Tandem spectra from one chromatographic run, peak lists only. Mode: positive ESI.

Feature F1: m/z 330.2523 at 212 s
312.2406  31
310.2251  19
294.2299  28
187.1315  42
186.1282  434
185.0781  27
184.1124  18
169.1197  104
168.1163  1000
165.1059  17
151.0888  19
150.1045  15
147.0920  27
133.0757  35
127.0065  30
123.0906  33
121.0749  19
119.0589  15
110.0439  56
109.0729  23
107.0575  20
105.0416  19
95.0566  39
93.0408  16
91.0246  28
84.0500  18
83.0546  20
81.0384  32

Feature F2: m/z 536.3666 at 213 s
536.3670  1000
534.3477  10
496.3161  33
494.3019  24
493.3506  17
492.3494  82
492.2879  9
491.3441  243
450.3269  8
437.2400  31
435.2255  21
433.2093  6
430.2100  8
409.2921  6
408.2873  39
407.2836  136
405.3058  6
351.2199  6
321.2430  14
303.2306  6
204.0673  10
185.0776  6
156.0535  5
138.0299  10
130.0606  6
127.0064  11
126.0293  8
84.0501  7

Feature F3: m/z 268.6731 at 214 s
237.1655  296
233.1846  753
230.0782  200
228.1576  198
223.1669  1000
219.1671  261
205.1511  312
202.1422  217
186.0853  284
185.0773  195
165.1133  195
163.1003  365
136.0371  259
127.0068  463
110.0445  221
95.0318  180
87.0139  870
84.0503  771

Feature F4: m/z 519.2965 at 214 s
480.3206  13
478.3083  17
477.3192  45
476.3083  123
475.3054  385
460.2215  17
432.2265  27
421.2456  25
419.2299  28
418.2308  74
417.2328  294
416.2300  1000
407.2832  42
399.2064  13
398.2187  19
393.2668  19
357.2443  23
318.1159  18
305.2061  14
304.2026  62
292.2103  14
291.2061  56
290.1977  23
288.1817  16
262.1482  47
261.1449  260
248.1490  21
162.1055  16

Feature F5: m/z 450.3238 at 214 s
450.3264  1000
448.2711  22
432.2782  16
407.3055  29
406.3052  176
405.3036  461
404.2833  75
402.2653  11
389.3026  13
388.2882  18
338.1987  12
335.2588  30
322.2456  90
321.2424  360
304.2332  31
303.2309  126
293.1764  13
283.1882  14
223.1268  16
209.1104  23
191.0974  12
156.0536  127
136.0371  11
130.0607  26
112.0599  11
110.0436  113
95.0307  17
84.0501  32

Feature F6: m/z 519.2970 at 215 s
480.3207  23
478.3077  48
477.3263  136
476.3072  118
475.3055  333
432.2265  26
421.2460  30
419.2300  83
418.2306  73
417.2330  288
416.2300  1000
408.2862  24
407.2838  170
398.2189  20
393.2670  79
375.2560  18
357.2444  28
318.1161  22
305.2063  19
304.2027  78
291.2056  63
290.1985  22
262.1486  47
261.1452  286
248.1493  24
223.1166  21
185.0775  23
127.0063  20

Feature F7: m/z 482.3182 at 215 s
482.3180  1000
480.3743  178
480.3035  71
479.2882  41
464.3055  19
452.3263  32
451.3225  140
438.3249  40
437.3134  69
436.3112  253
421.2474  21
410.3014  64
409.2993  259
406.2999  19
394.2657  18
382.2513  18
337.2547  19
336.2537  97
295.2137  23
293.1985  31
277.2014  51
185.0770  35
175.0974  28
165.1057  17
156.0538  146
153.0174  34
113.0690  46
110.0437  119

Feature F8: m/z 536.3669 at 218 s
536.3673  1000
534.4242  13
534.3434  7
519.3406  7
497.3182  5
496.3168  38
494.3020  13
493.3536  13
492.3495  67
491.3450  200
463.3485  11
450.3270  6
437.2415  33
435.2253  7
408.2873  32
407.2838  120
405.3033  6
389.2724  10
380.2357  12
321.2424  10
185.0774  12
145.0193  6
130.0609  6
127.0069  10

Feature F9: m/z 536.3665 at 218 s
536.3670  1000
534.4229  66
534.3465  22
497.3193  19
496.3161  138
494.2999  25
493.3557  19
492.3495  73
491.3447  210
464.3506  19
463.3471  63
438.2471  8
437.2412  68
435.2260  13
419.2294  22
409.2935  9
408.2870  40
407.2833  135
389.2738  11
380.2354  33
321.2435  11
304.1780  11
185.0778  17
156.0541  8
145.0187  23
143.0030  29
127.0064  15
111.0529  14

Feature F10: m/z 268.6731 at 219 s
243.0597  1000
236.1956  120
235.1992  182
233.1827  120
230.0788  186
225.0474  441
224.1751  175
223.1658  229
221.1831  83
203.1496  110
195.0354  302
186.0859  370
185.0762  107
185.0508  84
171.0001  125
167.0375  132
163.1012  93
136.0368  250
127.0062  631
107.0569  89
87.0141  194
84.0500  222

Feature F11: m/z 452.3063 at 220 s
452.3067  1000
450.2915  79
449.2949  27
435.2861  20
434.2957  45
433.2652  20
423.2785  18
408.3140  58
407.3034  117
406.2993  347
391.2883  16
388.2886  40
381.2651  14
323.2573  22
321.2420  49
319.2272  26
303.2297  22
157.0579  64
156.0538  699
153.0172  24
112.0592  34
111.0488  53
110.0436  656
95.0309  38
93.0154  16
84.0504  17
83.0548  31
83.0294  17

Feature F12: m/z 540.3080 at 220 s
540.3070  68
538.3826  965
538.3224  78
537.3391  64
499.3334  75
498.3292  318
497.3195  321
496.3164  1000
494.3640  58
494.3020  75
493.3598  184
480.3208  116
439.2517  116
438.2442  283
437.2413  865
435.2253  99
421.2448  151
419.2294  149
409.2991  110
408.2863  42
312.1987  181
293.1985  42
253.1212  53
201.0737  178
185.0774  62
145.0190  170
143.0031  72
127.0066  268

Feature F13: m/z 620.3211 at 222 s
620.3211  15
618.3770  12
617.3804  22
558.0142  11
545.2864  12
540.0034  29
477.9869  13
309.0818  13
308.0788  95
297.2219  24
296.2173  204
295.2140  1000
293.1983  45
278.2058  42
277.2023  215
275.1873  11
233.0418  41
231.0263  16
211.1147  11
179.0276  104
177.0119  34
165.1051  48
161.9994  46
156.0534  17
151.0878  14
130.0245  13
113.0686  23

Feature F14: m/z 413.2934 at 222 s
413.2994  63
411.2790  98
398.2814  68
394.2853  75
394.2469  47
298.1522  59
295.2130  56
288.1671  331
272.1720  62
270.1562  62
258.1544  51
252.1435  256
245.1417  73
244.1378  1000
240.1430  214
226.1628  79
226.1264  50
224.1467  94
214.1253  72
199.1337  50
198.1295  619
196.1133  47
184.1123  68
180.1178  82
154.0998  62
149.0727  65
126.0657  78
98.0309  116

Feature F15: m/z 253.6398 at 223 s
237.0891  51
230.0783  161
209.0921  139
208.1801  83
186.0853  326
185.0766  83
171.0005  327
165.1050  113
165.0249  45
161.1096  37
153.0232  47
152.9881  135
147.0926  59
143.0032  78
133.0754  63
129.0028  45
128.0087  54
127.0066  1000
124.9904  39
121.0736  46
119.0586  71
109.0725  44
105.0420  67
95.0558  73
91.0241  42
84.0503  57
81.0387  63
79.0224  53

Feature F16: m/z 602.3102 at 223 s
600.3428  11
599.3464  12
556.3622  17
555.3636  45
496.2867  21
451.3102  32
309.0813  25
308.0784  176
297.2199  22
296.2171  212
295.2138  1000
291.0514  20
278.2057  55
277.2022  259
259.1913  12
245.0438  17
233.0416  83
180.0292  19
179.0272  226
165.1049  48
161.9994  108
151.0882  21
143.9870  13
130.0245  23
113.0689  21
75.9899  15

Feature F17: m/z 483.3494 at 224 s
481.3218  548
480.3183  974
466.2411  123
465.2373  376
452.3252  187
451.3222  692
449.3062  117
440.2616  63
439.2578  52
436.3107  185
435.2993  58
434.2945  123
423.2458  93
422.2485  348
421.2455  1000
406.2994  99
388.2884  158
337.2564  70
336.2543  280
295.2130  119
277.2015  76
255.1000  63
237.0891  63
209.0918  136
156.0538  121
145.0193  98
127.0063  184
110.0436  148

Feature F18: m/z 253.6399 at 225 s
237.0896  46
230.0793  151
227.0643  119
209.0916  148
209.0526  56
207.1696  72
186.0854  395
185.0785  94
181.0550  43
171.0006  150
161.1096  45
152.9880  79
147.0929  43
143.0033  74
133.0770  63
129.0025  44
128.0092  69
127.0065  1000
125.9982  44
124.9895  41
121.0746  47
119.0585  56
107.0581  38
105.0411  47
99.9923  34
95.0561  68
93.0401  45
81.0393  71

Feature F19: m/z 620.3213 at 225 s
620.3268  34
558.0163  25
545.2861  43
540.0043  87
491.2771  27
486.3030  53
477.9839  28
473.2622  70
455.2523  23
353.2050  37
308.0788  168
297.2220  23
296.2173  216
295.2138  1000
294.2014  53
293.1986  220
278.2053  56
277.2026  278
275.1866  35
233.0419  95
223.1160  46
211.1146  42
179.0275  287
165.1049  60
161.9994  157
147.0932  24
130.0238  30
113.0695  30

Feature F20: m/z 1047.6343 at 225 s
1047.6321  10
527.3145  15
526.3142  84
525.3154  285
524.3126  911
522.2988  16
483.3232  14
482.3230  80
481.3246  283
480.3214  1000
478.3066  15
465.2369  14
422.2484  13
421.2458  54

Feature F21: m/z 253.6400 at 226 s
233.1853  54
230.0795  139
227.0647  246
222.1774  50
209.0920  46
209.0526  122
208.1789  355
187.1528  46
187.0884  49
186.0853  467
185.0774  153
181.0557  86
177.1172  50
171.0001  75
165.1083  46
143.0037  43
133.0765  49
131.0869  44
128.0094  65
127.0066  1000
125.9987  53
119.0588  70
110.0678  53
105.0414  56
95.0564  70
93.0407  56
84.0498  73
81.0387  65

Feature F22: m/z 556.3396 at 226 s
556.3397  33
515.3486  17
514.3503  86
513.3520  346
512.3488  1000
480.3214  29
465.2368  13
453.2732  31
437.2419  17
423.2467  30
422.2491  123
421.2458  410
403.2342  10
309.1520  19
277.2028  19
271.1330  25
253.1213  23
237.0898  19
211.1080  11
209.0923  29
186.0835  38
185.0777  158
184.0701  17
151.0885  11
146.0215  11
145.0190  139
133.0760  10
127.0066  90

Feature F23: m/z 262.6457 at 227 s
253.1212  36
231.0806  23
230.0785  222
209.0918  42
187.0882  47
186.0853  545
185.0776  123
171.0007  69
165.1052  52
161.1095  21
152.9885  25
147.0929  34
143.0033  40
133.0757  40
129.0028  36
128.0092  64
127.0066  1000
125.9986  36
123.0904  31
121.0747  23
119.0588  33
109.0735  26
105.0417  32
99.9927  29
95.0564  40
93.0402  31
91.0243  23
81.0390  49

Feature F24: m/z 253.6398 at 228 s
231.1841  47
230.0783  172
219.1667  38
209.0925  114
208.1787  67
187.0878  43
186.0854  483
185.0780  160
177.1159  44
171.0002  107
161.1092  41
152.9889  43
143.0027  40
129.0026  36
128.0086  57
127.0067  1000
125.9981  53
123.0907  58
121.0744  41
119.0589  75
107.0564  42
105.0414  42
95.0563  64
84.0493  53
81.0387  63

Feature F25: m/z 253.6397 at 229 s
235.1161  221
233.1842  69
230.0792  128
209.0919  149
193.1028  36
188.1616  40
186.0854  348
185.0774  115
177.1172  44
171.0008  116
165.1065  48
161.1092  46
149.0832  40
147.0935  47
143.0030  88
133.0766  41
129.0028  43
128.0098  61
127.0065  1000
125.9981  56
124.9896  40
119.0586  78
105.0423  45
99.9929  40
95.0562  64
93.0411  44
81.0390  68

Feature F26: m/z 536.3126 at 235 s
536.3167  37
534.3474  17
534.3159  12
496.3170  35
495.3296  14
494.3255  96
493.3244  314
492.3210  941
477.2370  15
469.3012  14
449.2404  20
437.2424  15
436.2516  14
435.2495  86
434.2490  298
433.2458  1000
416.2388  21
415.2348  73
277.2018  14
251.1059  11
237.0884  15
209.0924  41
185.0778  30
145.0190  51
127.0066  131

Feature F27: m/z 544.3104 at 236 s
544.3104  88
542.3900  14
471.3167  15
414.2701  40
413.2667  307
412.2637  1000
395.2553  67
394.2527  247

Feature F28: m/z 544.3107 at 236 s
544.3102  84
542.3890  26
542.3512  19
542.3370  18
541.3356  20
514.2985  11
513.2921  30
498.3247  24
497.3192  31
472.3201  10
471.3162  33
438.2436  11
414.2698  39
413.2668  300
412.2636  1000
396.2596  10
395.2557  66
394.2519  252
295.2139  19
277.2015  18
186.0834  14
185.0773  24
127.0070  15

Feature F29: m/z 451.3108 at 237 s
451.3107  1000
449.3310  251
449.2410  29
448.2870  25
435.2791  28
433.3002  37
423.2795  34
420.2792  37
417.2676  35
405.2675  36
391.2486  25
387.2555  40
365.2711  107
361.2747  43
295.2138  27
268.1952  33
267.1920  214
205.1587  62
204.1555  387
157.0621  30
156.0536  52
137.0822  84
137.0208  36
136.0365  75
111.0525  34
110.0431  59
105.0421  30
83.0546  37

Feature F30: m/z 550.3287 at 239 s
548.3575  24
534.3172  15
509.3455  13
508.3391  93
507.3410  359
506.3375  1000
491.2546  13
463.2576  22
451.2577  50
450.2656  12
449.2643  56
448.2657  248
447.2621  791
429.2521  17
321.2326  16
277.2011  16
256.1030  15
255.1007  93
251.1056  19
238.0909  29
237.0891  191
211.0892  13
210.0947  33
209.0920  266
184.0531  17
153.0245  25
145.0190  62
127.0067  103

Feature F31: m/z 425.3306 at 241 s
423.3075  281
422.3027  361
408.3231  154
407.3190  614
394.2500  74
391.2878  46
338.2043  63
336.2610  41
325.1999  56
268.1220  69
262.1662  78
261.2057  74
243.1943  40
163.1252  43
149.1080  63
148.0918  45
147.0890  548
135.0918  48
131.0631  98
130.0608  1000
129.0766  648
128.0448  184
127.0241  63
121.0743  68
107.0578  63
93.0404  76
85.0533  51
84.0501  738

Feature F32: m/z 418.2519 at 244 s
418.2520  1000
416.2814  8
403.2882  14
400.2418  11
398.2822  20
352.2747  13
147.0931  7
136.0365  27
135.0917  32
133.0758  9
125.0167  48
124.0131  690
123.0539  43
119.0588  9
109.0732  13
107.0578  30
105.0418  11
97.0357  23
95.0565  32
93.0403  27
91.0243  8
88.0818  17
83.0546  21
81.0388  19
79.0226  17
69.0371  23

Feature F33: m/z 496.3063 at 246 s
496.3073  205
494.3248  170
493.3234  321
475.3138  227
474.8130  626
474.3112  1000
473.3036  83
464.3434  136
452.3108  81
451.8083  147
451.3067  252
444.7727  79
421.2458  217
395.2295  106
394.2264  437
377.2709  85
368.2279  134
355.2191  209
348.2176  128
338.1975  115
322.2371  75
320.1750  82
277.2021  79
185.0778  81
166.0641  210
156.0539  238
120.0542  112
110.0436  121

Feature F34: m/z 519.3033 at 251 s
486.2716  44
485.2687  266
484.2650  814
480.3205  14
467.2575  17
466.2535  51
448.2430  18
429.2768  13
428.2732  46
419.2306  13
386.2603  20
385.2530  10
330.2320  42
303.1247  24
302.1222  207
301.1185  1000
284.1143  16
283.1072  13
277.2026  12
258.0608  11
257.1215  88
256.1180  458
246.1290  19
245.1252  107
245.0525  35
203.1114  16
200.0514  20
189.0587  11

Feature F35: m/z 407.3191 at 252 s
407.3196  667
405.3039  12
377.2987  31
376.2955  284
375.2922  1000
373.2766  25
358.2840  13
357.2810  46
206.1543  13
205.1511  82
150.0901  30
149.0836  115

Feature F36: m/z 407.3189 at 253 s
407.3191  536
405.3045  14
377.2986  37
376.2952  279
375.2919  1000
373.2758  12
358.2835  13
357.2807  53
206.1543  11
205.1511  80
193.1502  11
150.0897  33
149.0836  122

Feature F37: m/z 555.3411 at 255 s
555.3411  1000
553.3824  124
552.4055  11
552.3422  52
539.3271  7
538.3346  31
537.3304  74
535.3689  10
522.2930  9
521.3918  7
497.2970  6
479.2886  10
470.3043  10
469.3014  30
451.2892  15
412.3336  7
407.2827  14
380.3058  9
366.2760  20
365.2712  63
295.2131  7
293.1981  6
277.2006  6
258.1212  6
198.1663  8
188.0511  8
181.0764  9
146.0367  7

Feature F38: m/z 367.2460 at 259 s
365.3061  1000
365.2226  39
364.2975  36
348.2975  35
347.2962  165
335.2213  96
320.2079  31
319.2275  34
318.2136  34
317.2106  154
315.1960  54
294.2282  35
292.2147  29
289.2135  69
277.2037  51
274.2019  50
207.0956  36
205.1136  29
203.0990  34
191.0983  38
189.0827  30
179.0973  39
167.0949  32
165.0792  51
107.0575  29
95.0559  30
84.0502  36
81.0396  29

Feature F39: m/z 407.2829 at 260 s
375.2912  170
373.2766  172
364.2742  57
346.2646  71
346.2274  55
305.2108  68
277.2025  149
261.2060  83
224.1472  106
161.1102  81
149.1085  80
147.0929  88
147.0524  286
135.0917  80
133.0768  84
132.0766  220
131.0280  65
130.0244  1000
129.0405  220
121.0748  94
119.0590  60
107.0573  93
95.0563  69
93.0405  109
86.0659  308
84.0135  190
83.0298  55
81.0389  59

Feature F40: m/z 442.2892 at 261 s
440.3108  28
439.3038  23
407.2830  30
278.2054  26
277.2021  128
275.1879  28
259.1906  35
258.1335  72
231.1943  32
167.0671  39
166.0641  342
161.1098  49
149.1089  25
149.0354  30
147.0929  54
135.0913  23
133.0766  49
132.0764  107
121.0576  93
120.0543  1000
119.0586  30
105.0415  27
103.0259  48
95.0562  31
93.0406  30
91.0242  24
86.0662  78
81.0392  23

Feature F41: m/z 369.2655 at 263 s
337.2378  56
321.2329  25
320.2296  190
319.2264  1000
302.1991  14
293.2361  12
292.2335  109
291.2300  555
277.2200  13
276.2180  63
249.2247  13
248.2217  66
235.1640  43
221.1473  50
207.1308  58
193.1139  44
181.1129  68
179.0969  35
169.1114  33
168.0994  20
167.0960  182
165.0800  32
155.0948  51
153.0793  12
151.0634  17
137.0465  16
123.0293  16
111.0279  162

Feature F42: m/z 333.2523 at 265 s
319.2264  1000
301.2148  20
291.2301  717
276.2187  62
248.2220  41
237.1796  16
235.1636  15
221.1473  43
207.1304  220
197.1092  16
193.1140  204
181.1128  52
181.0763  26
179.0970  22
169.1123  28
167.0959  509
165.0799  22
164.1213  19
155.0949  411
153.0790  23
151.0633  37
150.1042  19
137.0459  25
125.0444  15
123.0294  15
111.0278  762
95.0561  19
81.0387  22

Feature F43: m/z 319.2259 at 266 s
319.2263  604
292.2338  84
291.2298  603
289.0822  61
276.2183  53
271.0717  91
248.2229  32
243.0755  41
221.1462  52
207.1305  264
193.1138  245
181.1133  60
179.1222  120
169.1107  34
168.0990  39
167.0957  536
165.0808  27
155.0948  435
153.0791  33
151.0636  67
150.1045  48
137.0462  41
121.0753  28
119.0580  34
112.0323  62
111.0278  1000
105.0410  29
95.0558  38

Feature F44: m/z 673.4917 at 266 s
671.4582  31
670.4655  19
630.4293  25
480.3188  17
466.3119  22
365.2209  51
361.2263  35
360.2240  242
359.2210  1000
339.2527  15
338.2439  93
337.2376  346
336.2091  21
335.2088  116
321.2348  25
320.2298  204
319.2269  850
319.1807  19
295.2131  25
293.1983  39
291.2297  52
277.2040  39
245.0671  26
230.0783  18
186.0845  19
185.0771  81
156.0541  16
155.0946  19

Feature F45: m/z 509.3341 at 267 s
509.3354  1000
507.3759  248
507.3204  119
506.3496  22
495.2809  64
492.3272  34
491.3224  89
489.8095  21
489.3638  22
489.3084  40
481.3259  21
480.3206  39
425.3116  28
421.2451  52
394.2266  33
391.2512  32
326.2209  101
317.1839  21
308.2109  76
188.0502  74
185.0775  31
182.0842  29
156.0539  27
146.0368  37
131.0632  25
127.0064  42
110.0448  24
105.0413  22

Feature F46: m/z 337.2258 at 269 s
337.2244  341
335.2074  403
320.2286  146
319.2265  1000
306.1939  162
296.2457  51
292.2320  151
291.2299  750
278.1967  67
276.2180  63
248.2218  57
246.1333  42
236.1109  39
221.1470  54
208.1154  47
207.1302  215
193.1139  208
181.1131  57
179.0967  42
178.1009  50
169.1108  37
168.0989  51
167.0957  546
155.0950  402
112.0308  38
111.0278  790
95.0557  36
81.0390  42

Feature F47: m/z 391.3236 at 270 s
391.3240  1000
374.3163  33
373.3129  112
280.1966  10
279.1930  41
261.1816  8
233.1840  7
221.1840  21
207.1670  6
193.1500  20
180.1394  9
179.1330  22
167.1276  9
166.1241  80
165.1166  74

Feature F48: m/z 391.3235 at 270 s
391.3235  1000
376.2562  7
375.3178  5
374.3164  34
373.3129  122
280.1968  8
279.1928  46
265.1689  7
264.1596  12
261.1808  9
233.1848  9
222.1883  5
221.1833  27
207.1672  7
193.1501  25
180.1402  10
179.1329  28
167.1267  11
166.1241  104
165.1165  100
136.0877  7

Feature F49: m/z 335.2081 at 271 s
335.2081  1000
333.1912  157
333.1621  111
319.2261  467
317.2039  77
301.2150  111
294.2293  78
292.2147  210
291.2301  343
276.2175  131
275.2190  98
273.1843  83
233.1362  88
223.1632  122
221.1449  112
211.1623  76
203.0989  116
193.1123  85
179.1208  106
167.0950  143
164.1221  300
155.0948  87
137.0449  75
119.0586  88
111.0274  272
107.0575  85
95.0565  114
81.0387  85

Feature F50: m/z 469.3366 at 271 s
469.3371  1000
467.3721  71
467.3204  98
467.2874  118
466.3673  142
466.3188  52
466.2902  51
452.2929  44
452.2383  57
451.2908  47
428.3227  66
422.2976  70
421.2457  85
410.2645  54
304.1427  45
303.2169  46
293.1993  54
286.1284  72
277.2029  81
272.1700  72
200.1112  53
186.0846  84
185.0772  109
156.0530  103
145.0190  56
127.0077  104
110.0434  93
105.0413  77

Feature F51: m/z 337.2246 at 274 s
337.2242  1000
335.2077  39
321.2419  69
320.2371  139
319.2263  700
317.2119  37
297.2500  47
296.2459  193
293.2457  56
292.2333  85
291.2300  424
278.2351  43
276.2188  80
259.1062  36
248.2204  70
207.1300  82
193.1137  92
181.1129  69
179.0966  50
169.1120  40
167.0961  97
165.0798  97
164.1217  43
150.1037  47
137.0463  34
122.0691  37
111.0276  144
95.0557  38

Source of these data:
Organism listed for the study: Several mushrooms species
Acquired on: impact HD
Sample: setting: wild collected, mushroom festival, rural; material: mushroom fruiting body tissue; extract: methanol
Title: Mount Pisgah Mushrooms 2019 Samples
Repository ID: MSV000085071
